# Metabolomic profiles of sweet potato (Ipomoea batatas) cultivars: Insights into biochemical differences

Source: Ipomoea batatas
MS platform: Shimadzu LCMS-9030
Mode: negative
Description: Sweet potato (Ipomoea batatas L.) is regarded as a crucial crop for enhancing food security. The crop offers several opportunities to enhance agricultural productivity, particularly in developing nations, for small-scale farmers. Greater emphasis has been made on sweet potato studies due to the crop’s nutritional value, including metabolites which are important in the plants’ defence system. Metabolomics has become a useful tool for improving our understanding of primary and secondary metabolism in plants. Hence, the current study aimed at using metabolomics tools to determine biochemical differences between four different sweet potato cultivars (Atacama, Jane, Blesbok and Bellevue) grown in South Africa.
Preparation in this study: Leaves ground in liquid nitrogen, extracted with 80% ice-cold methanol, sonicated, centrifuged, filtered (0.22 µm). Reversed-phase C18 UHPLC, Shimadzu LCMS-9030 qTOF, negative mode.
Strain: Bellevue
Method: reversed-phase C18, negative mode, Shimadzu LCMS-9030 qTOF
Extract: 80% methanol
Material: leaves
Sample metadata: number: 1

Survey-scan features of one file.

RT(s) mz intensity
268 659.239 9.9e2
268 488.163 9.1e2
268 357.062 1.6e3
268 871.458 1.1e3
268 225.150 9.3e2
268 789.302 9.0e2
268 515.253 1.6e3
268 537.200 1.9e3
268 554.231 1.6e3
269 972.493 1.4e3
269 463.089 1.1e3
269 543.199 1.0e3
269 626.146 9.9e2
269 547.184 9.3e2
269 567.221 8.7e2
269 537.103 3.2e3
269 993.471 1.9e3
269 488.390 1.1e3
269 433.202 1.1e3
269 565.198 1.1e3
269 697.345 1.0e3
269 671.273 1.5e3
269 383.139 1.4e3
269 575.252 1.0e3
269 548.236 9.6e2
269 441.251 3.4e3
269 971.488 2.5e3
269 581.231 1.7e3
269 493.210 1.6e3
269 615.258 1.1e3
270 583.217 2.3e3
270 509.238 1.4e3
270 451.205 1.4e3
270 593.226 1.2e3
270 994.474 1.0e3
270 887.428 2.3e3
270 419.229 1.4e3
270 469.172 1.3e3
270 493.217 1.7e3
270 437.215 1.4e3
